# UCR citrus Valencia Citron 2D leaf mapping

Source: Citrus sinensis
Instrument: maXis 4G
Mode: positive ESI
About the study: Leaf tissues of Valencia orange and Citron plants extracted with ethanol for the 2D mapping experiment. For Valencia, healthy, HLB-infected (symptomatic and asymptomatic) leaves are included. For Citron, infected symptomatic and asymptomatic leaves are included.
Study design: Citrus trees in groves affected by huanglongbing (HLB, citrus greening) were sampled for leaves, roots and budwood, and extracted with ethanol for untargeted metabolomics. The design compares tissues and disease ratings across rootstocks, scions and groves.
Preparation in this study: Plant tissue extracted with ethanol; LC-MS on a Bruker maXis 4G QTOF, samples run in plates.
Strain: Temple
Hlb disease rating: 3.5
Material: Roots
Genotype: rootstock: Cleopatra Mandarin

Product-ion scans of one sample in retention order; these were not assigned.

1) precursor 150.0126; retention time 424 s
```
150.0132 999
132.0047 120
147.0374 110
90.9764 81
99.0038 78
87.9925 60
```

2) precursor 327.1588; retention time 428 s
```
327.1617 999
239.0681 236
198.1062 159
229.0768 147
255.0613 143
201.0911 139
297.1092 139
258.9113 118
264.1357 118
285.1013 118
245.0851 106
101.0653 102
261.0497 102
292.7919 102
325.1268 102
153.0713 98
166.9863 94
272.0868 94
275.1661 94
135.0403 90
253.0983 90
298.9587 90
222.8943 86
298.9196 86
305.8596 86
185.0656 82
312.8645 82
155.0959 77
```

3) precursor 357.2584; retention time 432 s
```
357.2579 999
323.0107 121
314.6787 107
123.1174 103
298.0614 103
314.1738 103
316.6589 103
240.1350 100
263.9193 100
304.0810 100
334.7007 100
296.2501 96
99.9877 92
179.0791 92
238.9050 89
216.0376 85
329.8759 85
355.1382 85
157.0238 82
319.1988 82
107.0831 78
295.1512 78
275.0787 75
309.1369 75
314.0063 75
325.1360 75
332.1901 75
338.8718 75
```

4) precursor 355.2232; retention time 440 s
```
355.2234 999
255.1362 376
199.0757 342
299.1584 223
344.8789 121
314.6881 104
101.0931 102
303.0540 90
276.8567 78
222.9464 75
257.1456 73
345.0933 73
281.1501 70
97.0988 68
189.1247 68
261.9126 68
282.9430 68
338.8759 61
246.1011 58
264.1085 58
318.9438 58
294.9483 56
312.8906 56
318.8837 56
332.3271 56
351.9310 56
184.0371 53
241.0757 53
```

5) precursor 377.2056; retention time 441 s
```
377.2042 999
332.1998 454
321.1418 320
112.9873 244
159.1108 244
323.1500 225
169.0997 220
284.1577 220
195.0563 205
330.9232 186
281.1713 182
344.2051 182
368.8718 182
133.1001 163
141.0967 163
272.1529 163
312.0153 158
163.1441 153
127.0075 139
268.0168 139
117.0559 134
195.1265 134
292.6767 134
305.1955 134
305.1645 129
322.1325 129
171.1151 124
263.1467 124
```

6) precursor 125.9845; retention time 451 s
```
84.9597 999
102.9684 267
115.0286 129
84.9198 84
120.9669 77
124.0847 45
```

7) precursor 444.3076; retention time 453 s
```
399.2497 999
299.1593 182
400.2532 160
199.0688 103
399.1917 57
101.0937 42
324.0282 39
419.1747 39
407.8656 37
298.9998 35
299.1950 33
345.0346 29
195.0216 27
305.8898 27
400.0969 25
306.9353 24
379.8808 24
398.2012 24
83.0848 23
214.0421 23
330.9921 22
383.1377 22
397.3422 22
405.8353 22
387.7970 21
402.8133 21
337.3458 20
255.1385 19
```

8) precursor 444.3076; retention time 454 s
```
399.2488 999
400.2759 267
199.0727 263
389.8511 217
143.0085 151
306.8120 151
200.9426 139
360.8834 128
354.8258 105
401.2402 105
90.0641 101
187.0381 101
296.8755 101
400.2391 101
351.3616 97
365.3613 97
189.0335 93
342.1098 93
368.8885 93
395.0327 93
318.0059 89
365.1554 89
378.0239 89
147.1279 85
401.1805 85
215.0323 81
442.2213 81
323.1070 77
```

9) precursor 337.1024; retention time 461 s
```
337.1046 999
308.9042 161
251.0563 141
297.9055 129
279.1609 121
309.9100 121
312.9099 121
330.9111 117
248.9228 101
229.0502 93
330.8615 93
326.9182 81
294.9186 77
335.2085 64
237.0300 56
319.9025 48
```

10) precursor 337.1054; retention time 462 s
```
337.1035 999
98.9838 323
241.9847 120
254.9156 115
294.9211 115
249.0866 109
324.1115 106
229.0794 97
267.1506 97
283.0468 97
136.9349 88
80.9455 82
308.8889 82
312.1471 79
276.8935 71
333.1563 65
190.9651 62
275.9751 62
335.2143 62
97.0276 59
256.9416 56
280.1500 56
323.9656 56
335.1843 56
207.8738 53
296.8989 53
328.8387 50
335.1248 50
```

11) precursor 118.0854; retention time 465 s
```
118.0833 999
94.0390 86
92.0471 48
```

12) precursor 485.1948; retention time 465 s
```
189.0545 999
485.1988 801
190.0565 287
131.0474 261
283.1317 256
255.1017 237
203.0697 190
218.9588 174
136.9276 127
154.9431 109
303.0853 108
377.1056 108
309.1397 103
363.0920 103
229.0914 100
243.0997 91
443.2084 87
200.9515 78
269.1197 78
159.0506 77
145.0625 71
461.2390 71
268.1075 63
425.1960 63
350.8762 59
483.2757 56
361.8423 50
438.2321 50
```

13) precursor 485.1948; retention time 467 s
```
189.0550 999
485.1996 924
203.0690 359
443.2089 301
136.9295 262
154.9399 253
283.1363 229
483.2740 226
218.9584 188
310.1553 147
415.2108 144
284.1308 118
190.9728 116
190.9603 113
204.0805 99
172.9487 96
255.0973 94
270.8095 94
147.1045 91
121.0241 87
262.1094 87
167.0053 84
217.0793 84
271.9069 84
394.9265 84
377.1070 82
404.3581 82
456.8366 82
```

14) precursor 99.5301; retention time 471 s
```
96.0081 999
88.0268 785
```

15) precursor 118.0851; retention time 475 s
```
118.0834 999
116.9689 104
117.9555 50
118.1193 44
117.9828 42
```

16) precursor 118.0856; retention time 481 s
```
118.0854 999
117.9698 101
117.9579 65
118.1223 65
```

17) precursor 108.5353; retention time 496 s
```
87.0028 999
97.0089 678
105.0162 553
86.0056 535
86.9719 410
95.0279 268
```

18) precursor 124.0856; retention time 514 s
```
124.0859 999
84.9597 270
101.0016 126
100.0286 97
90.0164 83
90.9471 40
```

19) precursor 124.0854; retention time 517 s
```
124.0864 999
84.9598 108
109.0324 79
95.0881 77
102.9704 51
120.9767 36
```

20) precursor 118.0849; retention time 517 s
```
118.0833 999
105.0015 86
```

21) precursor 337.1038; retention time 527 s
```
337.1015 999
267.1657 140
308.9075 116
306.7119 98
281.9341 90
330.9213 85
296.9234 79
273.8588 77
287.0855 77
223.9427 71
202.9947 63
259.9599 61
293.9102 61
268.0145 58
312.3801 58
199.0962 53
274.9123 53
181.1216 50
314.9522 50
317.7570 50
256.2160 45
272.8865 45
276.9034 45
257.9798 42
314.0208 42
331.0392 42
258.8459 37
311.9840 37
```

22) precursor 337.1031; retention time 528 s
```
337.1044 999
309.2762 191
300.9088 177
133.0974 153
293.0797 134
306.9850 134
308.1613 134
326.8910 134
320.9232 124
258.9312 115
308.8983 115
330.9268 100
226.1934 96
187.0199 91
240.9980 86
292.8259 86
332.9738 86
331.9048 81
218.9355 76
259.0894 67
269.9182 62
324.3167 57
153.9760 53
322.7433 53
```

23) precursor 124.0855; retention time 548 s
```
124.0857 999
115.9607 36
```

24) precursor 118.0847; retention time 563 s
```
118.0851 999
105.0005 65
```

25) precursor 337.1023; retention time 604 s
```
337.1031 999
331.2117 344
335.2184 298
313.2174 174
95.0846 151
335.1896 137
231.9316 133
314.2052 115
333.0705 115
295.2237 110
332.2190 110
135.0135 92
309.6716 92
295.1911 87
117.9900 78
308.9056 78
99.9865 73
107.0835 73
185.0134 73
295.8404 73
327.2084 73
318.0361 55
```

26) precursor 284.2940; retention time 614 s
```
284.2975 999
181.1457 154
110.1008 124
231.8973 124
174.1756 117
269.9214 117
214.9189 102
279.8793 99
231.0983 91
220.9147 88
282.2812 88
116.1042 84
211.0822 84
280.8555 84
102.0911 80
247.2411 80
251.9118 80
210.8777 77
256.1467 77
203.0606 73
266.2499 73
178.8886 70
279.9021 70
210.1411 62
240.9150 55
212.9871 51
```

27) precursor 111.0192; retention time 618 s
```
97.0089 999
106.0145 872
111.0192 723
88.0031 617
100.0072 553
97.0297 377
109.0166 218
101.0109 175
91.0257 170
98.0046 170
87.9855 159
100.9137 138
94.0656 117
89.9371 112
106.0891 85
```

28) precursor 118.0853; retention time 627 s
```
118.0845 999
76.9294 98
```

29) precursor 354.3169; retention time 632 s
```
331.3030 999
332.3103 158
117.0714 153
349.3161 153
304.2162 131
333.1836 123
101.0419 118
281.0444 118
93.0365 114
224.9522 110
307.8425 110
329.9932 101
331.3892 101
190.8944 96
264.0648 83
298.8501 83
311.8543 79
329.8916 79
331.2688 79
313.2006 75
284.8291 70
252.2153 66
184.8859 61
313.2812 57
347.8829 57
351.0497 57
```

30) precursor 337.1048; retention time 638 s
```
337.1026 999
307.8782 166
252.8994 157
236.8232 132
177.0161 127
205.9424 127
210.8766 118
256.2422 118
290.8827 113
309.9048 113
145.0945 108
213.8704 108
149.0571 103
334.8181 103
202.1215 88
310.8456 88
229.0835 69
291.1378 69
276.8017 54
```

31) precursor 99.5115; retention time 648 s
```
97.0097 999
88.0048 356
74.9385 318
88.9994 229
97.0459 229
97.0276 216
87.0093 191
98.0040 140
92.9458 89
```

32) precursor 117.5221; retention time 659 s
```
76.9325 999
```

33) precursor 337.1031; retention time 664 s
```
337.1026 999
312.9188 195
135.1184 162
182.1459 133
293.8548 105
117.9549 100
201.8617 100
308.8953 100
301.8155 95
313.8324 95
311.8468 90
174.1182 86
292.8369 86
168.0204 81
311.8717 81
162.8910 76
310.8163 52
```

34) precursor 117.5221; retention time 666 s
```
96.5181 999
```

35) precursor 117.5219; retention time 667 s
```
76.9317 999
94.9415 373
75.9295 322
```

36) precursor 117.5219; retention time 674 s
```
94.9426 999
```

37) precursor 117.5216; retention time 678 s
```
76.9327 999
94.9353 574
98.0060 531
```

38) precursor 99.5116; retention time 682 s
```
99.5122 999
97.0080 602
88.0055 323
90.4959 73
```

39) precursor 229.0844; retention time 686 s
```
229.0870 999
211.0731 142
214.0613 136
186.9845 130
184.8858 121
145.9544 118
213.0503 118
187.0944 99
224.1140 93
141.9855 90
149.0701 74
175.0327 71
187.0689 71
185.0552 68
185.8810 65
80.9456 59
119.9481 59
131.0509 59
186.9529 59
201.0560 59
147.0391 56
164.9514 49
189.0503 49
175.1496 46
222.9194 40
200.0395 34
```

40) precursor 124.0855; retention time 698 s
```
124.0856 999
94.8949 10
```

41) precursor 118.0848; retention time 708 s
```
118.0866 999
106.0139 73
76.9332 58
```

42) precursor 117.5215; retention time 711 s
```
114.0171 999
94.9390 680
```

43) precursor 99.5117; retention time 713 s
```
97.0098 999
78.9980 223
74.9355 172
87.9932 165
97.0376 108
```

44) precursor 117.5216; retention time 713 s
```
74.9395 999
94.9422 863
76.9328 727
85.9453 454
```

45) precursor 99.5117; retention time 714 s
```
97.0093 999
88.0018 338
93.0002 143
```

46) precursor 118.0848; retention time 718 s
```
118.0844 999
76.9357 138
89.0668 75
75.9448 51
94.9429 41
```

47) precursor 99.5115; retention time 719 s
```
97.0069 999
88.0031 353
92.9422 169
```

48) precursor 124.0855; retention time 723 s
```
124.0857 999
115.9646 23
83.0581 18
```

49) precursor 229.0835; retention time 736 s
```
229.0825 999
152.0606 96
177.0517 93
119.9770 83
148.0862 83
203.9802 83
145.9404 76
165.9587 72
201.0581 69
146.0927 65
119.0800 62
129.0708 62
181.9796 62
214.1194 62
131.0464 59
175.0384 59
186.9831 59
121.9698 55
163.9629 48
203.0932 45
215.9834 41
```

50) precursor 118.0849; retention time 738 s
```
118.0836 999
76.9298 45
94.9444 39
```

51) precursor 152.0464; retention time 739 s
```
152.0453 999
111.0198 152
123.0915 144
135.0602 144
110.0674 117
124.0724 101
137.0887 89
109.9209 82
```
